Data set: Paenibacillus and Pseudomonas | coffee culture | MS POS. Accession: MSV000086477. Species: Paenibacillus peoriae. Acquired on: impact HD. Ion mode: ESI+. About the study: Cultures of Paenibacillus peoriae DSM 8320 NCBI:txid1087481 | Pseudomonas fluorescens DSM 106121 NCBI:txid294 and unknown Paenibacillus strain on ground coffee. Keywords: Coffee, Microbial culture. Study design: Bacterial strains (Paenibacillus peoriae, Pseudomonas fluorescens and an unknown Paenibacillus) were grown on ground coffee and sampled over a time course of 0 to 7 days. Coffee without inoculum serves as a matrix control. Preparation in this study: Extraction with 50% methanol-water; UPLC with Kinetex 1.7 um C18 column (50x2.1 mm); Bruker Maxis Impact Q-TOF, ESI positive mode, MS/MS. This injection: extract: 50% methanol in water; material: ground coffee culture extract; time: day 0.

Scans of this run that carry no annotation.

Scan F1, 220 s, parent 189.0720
95.003 (16.2)
131.021 (30.2)
132.029 (29.8)
144.043 (21.7)
145.039 (100.0)
146.024 (18.2)
146.047 (89.2)
147.033 (21.1)
147.053 (44.0)
189.072 (54.8)

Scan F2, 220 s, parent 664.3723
86.047 (13.4)
166.090 (12.4)
194.088 (11.0)
229.129 (19.3)
338.193 (12.9)
408.215 (7.8)
423.290 (7.7)
451.283 (15.7)
662.269 (7.5)
664.373 (100.0)

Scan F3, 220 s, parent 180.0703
105.024 (14.9)
109.018 (15.3)
124.033 (13.5)
133.013 (26.7)
134.020 (27.5)
146.025 (25.7)
147.031 (100.0)
148.038 (18.2)
162.058 (41.2)
180.072 (30.4)

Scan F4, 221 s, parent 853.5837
237.136 (56.1)
239.153 (35.9)
338.227 (51.1)
439.284 (54.5)
538.355 (46.1)
609.397 (100.0)
722.484 (37.0)
850.484 (53.6)
851.384 (37.0)
853.580 (70.9)

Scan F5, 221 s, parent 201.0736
91.007 (47.1)
118.023 (64.7)
119.020 (13.1)
129.029 (12.4)
146.023 (13.5)
160.038 (13.2)
171.037 (13.8)
172.044 (16.6)
186.058 (14.9)
201.074 (100.0)

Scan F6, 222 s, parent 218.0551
146.024 (25.5)
147.033 (23.6)
148.039 (23.9)
154.030 (25.5)
162.057 (43.0)
172.043 (52.9)
176.038 (26.0)
190.056 (33.9)
200.042 (33.3)
218.055 (100.0)

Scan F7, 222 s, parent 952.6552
100.067 (41.1)
437.305 (49.7)
538.358 (48.0)
619.419 (43.2)
637.431 (53.2)
708.471 (94.8)
709.473 (35.5)
821.558 (55.6)
822.560 (26.0)
952.655 (100.0)

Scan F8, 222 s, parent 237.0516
112.980 (23.4)
136.074 (63.7)
148.076 (90.8)
150.043 (100.0)
154.999 (97.9)
176.073 (30.9)
194.088 (54.7)
206.077 (67.8)
235.072 (25.5)
235.120 (33.3)

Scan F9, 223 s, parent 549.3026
86.048 (27.4)
126.999 (33.3)
207.086 (30.4)
227.078 (27.7)
229.082 (39.2)
247.094 (100.0)
285.167 (28.0)
546.210 (26.6)
546.249 (26.9)
547.248 (46.9)

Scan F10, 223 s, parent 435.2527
116.029 (6.4)
151.088 (29.7)
179.088 (12.8)
207.085 (100.0)
208.089 (13.0)
222.086 (5.1)
229.130 (4.9)
292.184 (9.3)
335.180 (20.2)
433.176 (4.6)

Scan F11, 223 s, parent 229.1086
79.004 (11.6)
97.030 (8.9)
103.009 (13.3)
105.025 (90.3)
110.004 (14.4)
125.031 (100.0)
161.038 (24.1)
210.064 (9.0)
213.074 (9.2)
229.110 (23.6)

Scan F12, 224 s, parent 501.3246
86.048 (37.9)
136.037 (16.1)
157.100 (20.2)
158.083 (77.2)
186.083 (100.0)
244.072 (15.6)
245.163 (17.7)
257.129 (31.0)
498.222 (18.5)
499.218 (33.3)

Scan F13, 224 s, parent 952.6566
100.067 (39.0)
338.232 (27.4)
437.307 (46.6)
538.358 (39.7)
619.419 (37.6)
637.428 (51.0)
708.471 (100.0)
709.475 (26.7)
821.559 (50.7)
952.657 (76.6)

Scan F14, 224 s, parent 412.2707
70.012 (19.0)
120.041 (6.8)
154.088 (100.0)
155.091 (13.4)
182.087 (81.8)
183.089 (14.0)
216.076 (6.9)
256.077 (6.5)
410.180 (18.1)
410.258 (7.3)

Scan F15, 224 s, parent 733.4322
214.080 (9.1)
229.131 (13.7)
233.142 (23.6)
235.120 (19.7)
389.161 (9.4)
730.338 (14.0)
730.407 (12.7)
731.283 (12.0)
731.365 (15.0)
733.431 (100.0)

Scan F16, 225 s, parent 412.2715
70.012 (33.5)
80.984 (6.9)
151.039 (6.4)
154.087 (100.0)
155.091 (9.3)
182.086 (63.6)
183.091 (7.0)
410.151 (16.2)
410.189 (14.1)
410.261 (7.4)

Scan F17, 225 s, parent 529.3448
86.048 (8.3)
154.088 (65.9)
155.090 (9.6)
172.101 (100.0)
173.105 (10.2)
324.203 (8.9)
342.214 (8.7)
526.247 (9.2)
527.207 (9.3)
527.280 (7.9)

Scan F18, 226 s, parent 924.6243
310.195 (37.1)
409.270 (21.2)
510.325 (29.4)
591.391 (20.3)
609.395 (27.7)
680.437 (35.8)
793.525 (25.0)
922.448 (20.2)
922.522 (19.8)
924.622 (100.0)

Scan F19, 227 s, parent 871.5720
213.133 (31.9)
320.145 (55.7)
326.228 (82.4)
327.232 (16.3)
340.245 (21.4)
411.324 (15.3)
439.320 (100.0)
440.323 (23.4)
552.409 (58.5)
553.412 (19.0)

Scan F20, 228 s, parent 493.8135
86.047 (75.0)
128.104 (56.7)
132.061 (27.1)
138.019 (24.7)
180.071 (25.5)
245.162 (24.3)
251.116 (31.1)
491.213 (65.0)
491.286 (25.0)
492.200 (100.0)

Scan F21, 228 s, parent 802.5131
86.047 (4.6)
263.155 (10.9)
291.150 (4.4)
602.428 (4.2)
630.423 (9.5)
799.324 (4.1)
799.380 (4.2)
800.312 (4.4)
800.401 (6.0)
802.513 (100.0)

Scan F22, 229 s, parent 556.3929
86.048 (10.9)
154.088 (81.3)
171.117 (100.0)
172.120 (10.8)
182.123 (16.8)
199.152 (21.8)
323.216 (9.3)
341.230 (13.3)
351.251 (13.5)
369.262 (18.4)

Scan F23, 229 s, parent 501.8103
86.048 (100.0)
120.040 (17.9)
132.063 (56.4)
157.100 (18.3)
180.071 (35.8)
245.164 (54.6)
293.167 (20.4)
499.221 (34.6)
500.172 (26.4)
500.211 (45.7)

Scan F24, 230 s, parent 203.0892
121.035 (88.5)
132.041 (26.2)
145.039 (49.8)
146.024 (24.8)
146.049 (31.4)
159.058 (89.9)
160.042 (28.5)
160.065 (47.9)
161.072 (41.3)
203.090 (100.0)

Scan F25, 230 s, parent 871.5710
213.133 (31.7)
227.150 (22.1)
320.144 (60.4)
326.228 (89.7)
327.230 (16.6)
340.244 (24.2)
411.322 (17.6)
439.321 (100.0)
440.325 (27.6)
552.409 (48.1)

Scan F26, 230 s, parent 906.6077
310.197 (35.7)
390.229 (37.5)
393.238 (31.5)
491.281 (40.1)
492.310 (45.4)
572.340 (27.4)
591.387 (31.7)
661.393 (58.4)
662.407 (28.8)
906.609 (100.0)

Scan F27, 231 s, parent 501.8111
80.984 (22.6)
86.048 (100.0)
132.062 (37.2)
152.073 (24.1)
180.072 (30.1)
245.163 (38.5)
390.227 (25.8)
499.194 (35.7)
499.247 (26.2)
500.208 (48.7)

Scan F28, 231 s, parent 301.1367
91.007 (12.9)
105.026 (12.5)
111.049 (14.2)
138.041 (17.5)
146.061 (13.1)
153.067 (100.0)
229.145 (23.6)
254.095 (12.3)
257.144 (13.9)
301.137 (44.8)

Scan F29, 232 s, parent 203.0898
91.007 (35.4)
116.019 (33.8)
121.035 (36.2)
131.043 (32.8)
135.054 (48.4)
145.038 (41.2)
159.054 (100.0)
160.042 (36.3)
187.047 (38.8)
203.092 (78.8)

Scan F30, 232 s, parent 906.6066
292.183 (43.7)
310.195 (17.6)
390.227 (17.5)
393.241 (19.6)
492.311 (25.7)
591.385 (16.1)
661.392 (16.9)
662.421 (18.6)
663.439 (21.2)
906.613 (100.0)

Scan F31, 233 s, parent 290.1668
148.039 (5.7)
172.042 (5.0)
174.058 (5.8)
204.048 (13.2)
205.059 (7.0)
247.109 (13.0)
248.116 (100.0)
249.119 (13.8)
288.104 (7.5)
290.168 (37.8)

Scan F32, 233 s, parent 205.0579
91.007 (42.8)
121.036 (53.2)
129.029 (30.2)
131.044 (35.4)
135.053 (50.0)
147.031 (36.2)
159.057 (100.0)
160.041 (35.3)
160.065 (35.1)
203.090 (96.3)

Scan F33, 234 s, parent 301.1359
91.007 (32.9)
153.067 (53.2)
174.060 (47.7)
187.055 (23.7)
216.075 (28.6)
254.096 (26.3)
284.111 (28.7)
299.085 (29.6)
299.120 (25.9)
301.137 (100.0)

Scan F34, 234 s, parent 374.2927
80.983 (4.0)
120.038 (3.9)
121.061 (4.1)
151.040 (3.7)
180.108 (4.3)
249.080 (3.8)
372.138 (6.0)
372.173 (5.6)
372.279 (19.0)
374.294 (100.0)

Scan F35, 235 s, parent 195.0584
83.011 (5.1)
108.995 (4.5)
110.028 (21.1)
111.012 (1.2)
111.031 (1.2)
123.003 (10.4)
125.030 (1.7)
138.028 (100.0)
139.031 (6.3)
195.058 (32.5)

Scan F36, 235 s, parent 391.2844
95.998 (100.0)
107.041 (13.5)
109.057 (9.1)
125.056 (19.5)
135.043 (11.5)
142.086 (14.5)
152.071 (12.0)
170.085 (17.2)
279.212 (9.1)
391.286 (87.0)

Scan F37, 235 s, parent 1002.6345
390.227 (2.0)
489.301 (3.2)
572.343 (1.4)
590.356 (2.4)
671.412 (2.4)
689.425 (1.8)
760.466 (4.2)
761.468 (1.8)
873.553 (1.7)
1002.635 (100.0)

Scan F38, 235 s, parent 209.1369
111.012 (100.0)
111.048 (11.9)
124.022 (28.6)
138.041 (9.3)
139.049 (73.9)
151.051 (18.8)
153.067 (51.4)
166.076 (7.9)
167.085 (11.6)
209.137 (25.0)

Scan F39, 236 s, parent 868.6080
171.116 (43.7)
213.134 (35.2)
307.223 (38.4)
320.146 (53.2)
326.229 (73.2)
341.230 (100.0)
342.232 (29.4)
439.320 (74.3)
494.355 (84.5)
552.408 (39.4)

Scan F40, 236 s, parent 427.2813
86.048 (100.0)
95.004 (21.3)
95.999 (39.3)
120.039 (24.8)
136.024 (19.1)
151.040 (35.4)
270.093 (20.3)
272.109 (18.4)
424.178 (19.4)
425.164 (59.4)

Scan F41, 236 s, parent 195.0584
83.011 (4.9)
108.995 (2.4)
110.027 (20.7)
120.003 (2.3)
123.002 (11.4)
125.032 (1.6)
138.028 (100.0)
139.032 (5.1)
146.023 (1.2)
195.059 (30.5)

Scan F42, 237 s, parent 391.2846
95.998 (100.0)
97.002 (7.6)
109.058 (7.0)
127.071 (10.2)
135.079 (10.1)
153.093 (8.0)
170.084 (5.6)
170.122 (11.3)
279.211 (9.8)
391.285 (93.0)

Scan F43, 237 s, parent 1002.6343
390.227 (3.8)
489.302 (4.8)
572.340 (3.1)
590.351 (3.0)
671.414 (2.4)
689.426 (3.3)
760.466 (6.7)
761.466 (4.0)
873.552 (3.2)
1002.635 (100.0)

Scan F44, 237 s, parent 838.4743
136.037 (1.9)
421.273 (1.6)
501.268 (1.6)
502.269 (1.8)
573.311 (1.9)
725.388 (8.7)
726.393 (3.6)
835.562 (2.1)
836.433 (1.6)
838.477 (100.0)

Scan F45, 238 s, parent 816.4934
86.048 (14.0)
136.037 (100.0)
235.084 (11.4)
245.163 (11.3)
338.193 (47.0)
473.270 (29.6)
501.266 (82.3)
502.268 (23.8)
572.307 (67.6)
573.310 (23.0)

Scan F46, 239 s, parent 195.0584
83.011 (6.3)
108.997 (3.3)
110.028 (19.2)
123.002 (12.5)
133.014 (4.9)
134.021 (5.0)
138.028 (100.0)
139.032 (6.5)
146.024 (3.1)
195.059 (31.8)

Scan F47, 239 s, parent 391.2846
95.998 (100.0)
97.002 (6.2)
107.041 (4.3)
127.071 (12.9)
135.079 (7.8)
139.039 (6.9)
153.091 (6.6)
170.122 (9.2)
279.211 (7.8)
391.285 (76.8)

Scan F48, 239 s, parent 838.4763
86.048 (2.8)
725.386 (9.8)
726.392 (3.9)
834.513 (3.5)
835.405 (4.7)
835.457 (2.6)
835.524 (5.9)
836.391 (4.5)
836.517 (3.6)
838.476 (100.0)

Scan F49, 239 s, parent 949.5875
114.085 (1.7)
263.154 (4.6)
291.152 (2.5)
309.201 (2.0)
602.426 (1.8)
630.425 (7.6)
631.428 (2.5)
802.520 (1.5)
947.568 (6.2)
949.586 (100.0)

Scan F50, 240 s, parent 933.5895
86.048 (9.9)
120.038 (4.7)
228.144 (5.1)
247.158 (12.9)
930.386 (5.7)
930.493 (6.6)
930.559 (7.4)
931.534 (6.8)
931.585 (6.5)
933.594 (100.0)

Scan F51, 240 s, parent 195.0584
83.011 (6.1)
108.996 (3.0)
110.028 (18.9)
123.002 (10.9)
125.031 (1.7)
134.023 (1.3)
138.029 (100.0)
139.031 (6.1)
146.024 (1.2)
195.059 (32.8)

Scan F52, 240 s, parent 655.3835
70.012 (14.5)
183.119 (59.5)
211.117 (26.5)
228.146 (75.6)
229.148 (10.9)
281.131 (100.0)
282.133 (13.4)
428.210 (24.5)
429.214 (7.6)
525.269 (6.8)

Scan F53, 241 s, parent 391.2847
95.998 (100.0)
97.002 (5.1)
111.039 (4.7)
128.067 (6.2)
135.078 (5.5)
139.038 (15.0)
149.096 (5.1)
156.067 (8.5)
184.103 (5.4)
391.286 (58.3)

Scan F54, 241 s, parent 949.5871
263.155 (6.3)
291.151 (3.0)
309.201 (2.8)
320.144 (1.8)
521.293 (3.5)
630.425 (8.3)
631.431 (2.5)
802.515 (2.5)
947.569 (2.7)
949.586 (100.0)

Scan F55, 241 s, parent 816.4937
86.048 (19.1)
136.037 (99.5)
245.164 (17.0)
338.193 (47.8)
473.269 (34.0)
501.267 (100.0)
502.269 (29.0)
521.292 (12.8)
572.306 (74.1)
573.310 (26.7)

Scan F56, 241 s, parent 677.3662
86.047 (6.9)
120.040 (3.9)
207.086 (5.2)
494.272 (11.7)
674.259 (3.9)
674.307 (6.1)
674.355 (4.8)
675.242 (3.4)
675.293 (4.9)
677.367 (100.0)

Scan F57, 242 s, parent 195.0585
83.011 (3.7)
108.996 (3.6)
110.028 (22.7)
123.002 (13.1)
125.031 (2.8)
138.029 (100.0)
139.031 (7.3)
147.032 (4.5)
176.075 (1.8)
195.059 (30.7)

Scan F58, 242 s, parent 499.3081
86.048 (100.0)
87.052 (8.3)
120.039 (12.7)
132.063 (8.9)
142.123 (9.6)
156.068 (20.8)
157.099 (18.5)
195.059 (8.5)
245.163 (21.3)
255.112 (31.3)

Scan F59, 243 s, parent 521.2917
86.048 (7.0)
207.084 (8.3)
208.071 (6.4)
295.109 (41.3)
296.113 (6.7)
362.191 (8.7)
408.201 (95.6)
409.204 (21.4)
518.226 (5.3)
521.293 (100.0)

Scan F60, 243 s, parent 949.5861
263.156 (6.4)
320.146 (4.2)
338.194 (5.5)
520.312 (4.9)
521.292 (12.6)
619.379 (4.3)
630.428 (6.2)
708.434 (4.7)
947.577 (4.8)
949.587 (100.0)

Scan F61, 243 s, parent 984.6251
390.230 (5.2)
393.240 (3.0)
489.304 (5.2)
570.327 (3.7)
572.344 (15.6)
573.344 (4.1)
671.414 (8.3)
672.417 (4.6)
742.457 (5.1)
984.625 (100.0)

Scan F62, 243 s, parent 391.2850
81.021 (4.8)
95.998 (100.0)
97.001 (5.7)
121.061 (6.6)
139.038 (3.4)
139.074 (9.5)
141.090 (17.3)
156.103 (11.0)
279.214 (4.3)
391.287 (74.7)

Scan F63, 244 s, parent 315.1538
103.009 (3.7)
105.025 (5.2)
137.032 (4.4)
138.041 (26.9)
151.049 (6.9)
152.058 (4.9)
167.085 (100.0)
168.088 (10.8)
271.160 (12.9)
315.154 (12.6)

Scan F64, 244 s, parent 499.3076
86.048 (100.0)
154.088 (16.4)
156.066 (20.1)
157.098 (24.5)
195.059 (24.7)
245.163 (25.2)
255.112 (25.9)
496.186 (24.2)
496.276 (16.1)
497.185 (26.8)

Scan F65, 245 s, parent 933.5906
120.039 (2.7)
229.130 (2.9)
247.160 (7.3)
275.155 (3.1)
309.201 (2.6)
930.501 (3.0)
930.553 (3.2)
931.492 (4.8)
931.561 (3.1)
933.591 (100.0)

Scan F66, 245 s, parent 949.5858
338.193 (17.0)
406.261 (6.9)
437.268 (16.7)
519.350 (12.6)
520.309 (16.0)
538.321 (10.5)
619.381 (21.4)
637.392 (7.6)
708.433 (19.2)
949.586 (100.0)

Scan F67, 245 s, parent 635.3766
86.048 (100.0)
120.039 (37.6)
282.162 (78.1)
310.158 (24.2)
399.215 (74.3)
512.304 (33.3)
632.254 (51.8)
632.333 (48.0)
633.286 (63.9)
633.348 (46.5)

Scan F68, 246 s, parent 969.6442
338.193 (46.1)
437.268 (60.1)
520.306 (47.9)
538.320 (34.4)
619.382 (87.0)
620.384 (33.9)
637.393 (33.6)
708.432 (100.0)
709.436 (30.2)
821.519 (26.9)

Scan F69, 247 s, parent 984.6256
344.148 (4.1)
489.303 (5.7)
570.328 (5.2)
572.339 (6.2)
573.347 (3.8)
612.317 (3.6)
671.415 (4.2)
982.520 (4.7)
982.576 (3.7)
984.623 (100.0)

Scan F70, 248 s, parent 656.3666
70.012 (15.9)
156.067 (3.3)
183.118 (5.1)
229.130 (100.0)
230.133 (12.7)
231.138 (1.9)
253.131 (2.8)
281.130 (46.6)
282.134 (8.1)
428.209 (4.7)

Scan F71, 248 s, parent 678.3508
86.047 (3.1)
229.128 (4.2)
382.162 (3.6)
422.197 (3.9)
468.200 (2.2)
495.253 (7.8)
496.253 (2.2)
565.262 (27.9)
566.265 (8.5)
678.350 (100.0)

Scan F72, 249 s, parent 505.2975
132.042 (15.2)
150.056 (100.0)
151.059 (10.5)
178.055 (76.0)
179.057 (8.4)
219.124 (22.0)
236.115 (9.8)
247.121 (9.4)
275.118 (16.0)
349.209 (13.0)

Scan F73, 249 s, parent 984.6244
229.129 (7.3)
344.147 (5.0)
570.330 (5.1)
671.417 (5.9)
678.351 (7.6)
980.599 (8.0)
981.493 (6.1)
981.591 (6.1)
982.560 (5.2)
984.624 (100.0)

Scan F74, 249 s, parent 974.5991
338.192 (4.0)
354.224 (4.1)
377.170 (3.5)
467.316 (4.3)
527.280 (3.5)
620.385 (3.5)
709.436 (4.2)
972.516 (3.9)
972.549 (3.9)
974.603 (100.0)

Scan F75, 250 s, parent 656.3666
70.012 (15.0)
86.048 (4.4)
183.118 (7.7)
184.077 (7.0)
229.130 (100.0)
230.134 (14.8)
281.131 (55.1)
282.134 (9.1)
428.210 (4.8)
654.335 (4.5)

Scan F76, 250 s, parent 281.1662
152.059 (19.4)
167.085 (100.0)
168.033 (20.8)
184.047 (14.7)
209.137 (94.0)
210.141 (15.6)
212.045 (19.6)
235.160 (16.5)
279.094 (22.6)
281.167 (89.0)

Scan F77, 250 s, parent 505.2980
150.056 (29.3)
178.054 (21.0)
180.119 (9.6)
208.116 (10.2)
219.123 (9.6)
236.116 (58.8)
264.113 (17.8)
349.210 (100.0)
350.213 (11.9)
395.219 (9.1)

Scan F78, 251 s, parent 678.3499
120.039 (8.3)
207.086 (11.2)
217.109 (8.0)
229.130 (46.1)
495.255 (7.4)
565.264 (23.4)
566.263 (10.7)
675.319 (8.4)
676.369 (9.4)
678.351 (100.0)

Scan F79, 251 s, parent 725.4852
86.048 (34.1)
173.060 (15.6)
183.118 (15.7)
281.129 (16.2)
327.212 (100.0)
328.216 (17.0)
366.228 (16.4)
412.236 (13.5)
440.305 (44.1)
723.383 (16.8)

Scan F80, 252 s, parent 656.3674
70.012 (15.6)
183.119 (5.2)
229.131 (100.0)
230.133 (13.5)
249.173 (7.5)
261.175 (3.5)
281.131 (46.1)
282.135 (7.4)
653.307 (4.4)
654.327 (4.2)

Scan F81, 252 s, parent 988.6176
393.241 (3.2)
572.341 (2.7)
634.402 (4.3)
678.348 (3.7)
723.451 (3.0)
984.624 (9.4)
985.627 (13.2)
986.549 (4.0)
986.627 (7.5)
988.617 (100.0)

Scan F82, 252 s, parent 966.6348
310.195 (43.0)
352.210 (59.3)
393.240 (81.2)
451.285 (69.0)
534.325 (56.1)
581.363 (70.3)
633.396 (100.0)
722.452 (78.1)
963.602 (86.6)
964.600 (47.3)

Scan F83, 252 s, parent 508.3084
150.055 (59.3)
178.054 (30.8)
195.058 (36.6)
219.124 (15.1)
236.115 (59.4)
264.112 (16.5)
349.209 (100.0)
350.210 (19.0)
395.221 (12.1)
508.310 (43.2)

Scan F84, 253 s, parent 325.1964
82.015 (8.4)
96.034 (6.3)
136.074 (7.7)
138.090 (100.0)
139.093 (10.1)
251.188 (24.4)
252.192 (3.6)
295.180 (8.1)
297.199 (50.9)
298.204 (9.8)

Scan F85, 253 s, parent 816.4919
136.038 (100.0)
295.183 (32.4)
338.194 (23.7)
394.259 (23.3)
473.270 (26.9)
501.266 (45.1)
502.256 (48.2)
572.309 (43.2)
573.295 (34.8)
576.375 (20.8)

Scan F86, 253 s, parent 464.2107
136.037 (11.1)
165.021 (5.8)
182.051 (4.8)
187.056 (100.0)
188.059 (13.6)
193.104 (23.7)
221.102 (18.5)
246.127 (3.7)
255.126 (14.1)
464.211 (33.4)

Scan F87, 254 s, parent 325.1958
82.015 (11.7)
136.074 (9.3)
138.090 (100.0)
139.094 (9.0)
181.102 (8.3)
251.189 (23.4)
295.186 (6.9)
297.200 (44.5)
298.203 (5.6)
323.126 (5.8)

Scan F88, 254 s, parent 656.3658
70.013 (13.5)
229.130 (100.0)
230.134 (14.5)
281.130 (45.9)
282.132 (9.2)
542.294 (8.9)
653.287 (7.6)
654.300 (9.2)
654.343 (8.3)
656.373 (10.9)

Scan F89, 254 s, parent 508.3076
150.056 (25.2)
158.083 (14.3)
178.055 (16.1)
195.059 (10.3)
208.116 (10.3)
236.115 (54.3)
264.113 (15.7)
349.210 (100.0)
350.212 (19.1)
508.309 (34.8)

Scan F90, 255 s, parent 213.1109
121.035 (20.7)
122.044 (100.0)
138.089 (12.4)
155.025 (11.2)
169.042 (44.2)
184.042 (13.2)
193.046 (17.0)
198.062 (15.3)
211.061 (11.8)
213.111 (36.2)

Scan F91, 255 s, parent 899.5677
86.048 (13.5)
241.131 (12.0)
320.144 (34.1)
326.229 (11.0)
354.226 (100.0)
355.227 (20.9)
467.316 (80.4)
468.320 (25.9)
580.406 (23.6)
581.408 (8.8)

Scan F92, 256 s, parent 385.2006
80.984 (100.0)
138.018 (13.8)
157.063 (32.8)
225.138 (15.0)
228.077 (17.1)
237.139 (14.7)
303.157 (12.3)
383.145 (16.6)
383.187 (14.2)
385.200 (16.2)

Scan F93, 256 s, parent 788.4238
86.048 (7.7)
229.130 (4.1)
320.145 (5.6)
476.267 (8.9)
717.385 (11.7)
785.378 (5.1)
785.428 (6.1)
786.373 (6.9)
786.457 (6.1)
788.424 (100.0)

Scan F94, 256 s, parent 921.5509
309.164 (7.4)
341.229 (11.0)
397.294 (9.1)
468.318 (6.8)
550.420 (6.5)
590.347 (6.4)
679.404 (7.0)
918.515 (8.6)
919.507 (10.6)
921.552 (100.0)

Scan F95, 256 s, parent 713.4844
183.083 (21.3)
272.140 (32.3)
281.168 (37.8)
297.164 (100.0)
299.180 (52.0)
380.242 (38.6)
396.239 (53.6)
398.253 (45.1)
467.277 (23.3)
469.295 (42.2)

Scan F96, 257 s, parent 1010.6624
396.237 (59.5)
485.293 (71.4)
495.313 (58.3)
578.353 (59.8)
596.367 (59.5)
598.382 (47.3)
675.412 (48.7)
677.424 (51.5)
746.453 (52.3)
766.478 (100.0)

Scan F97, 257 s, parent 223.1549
83.011 (11.3)
110.005 (7.3)
111.012 (100.0)
137.032 (6.1)
138.041 (17.5)
153.067 (59.9)
154.072 (7.8)
180.094 (11.1)
181.102 (20.2)
223.156 (36.5)

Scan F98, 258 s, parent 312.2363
95.040 (20.6)
107.042 (21.5)
109.057 (22.0)
166.127 (54.0)
179.112 (24.9)
180.144 (24.9)
191.078 (26.5)
209.089 (100.0)
283.182 (37.9)
310.132 (38.3)

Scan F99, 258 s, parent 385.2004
80.983 (68.7)
95.002 (34.1)
120.040 (22.9)
157.063 (31.9)
237.137 (100.0)
238.140 (22.0)
341.211 (29.1)
383.147 (33.0)
383.202 (29.3)
385.196 (47.9)

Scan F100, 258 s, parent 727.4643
86.047 (23.5)
297.164 (100.0)
298.167 (23.3)
313.160 (26.7)
394.222 (45.3)
396.239 (80.6)
412.235 (69.8)
413.239 (23.2)
467.280 (53.4)
483.275 (79.2)
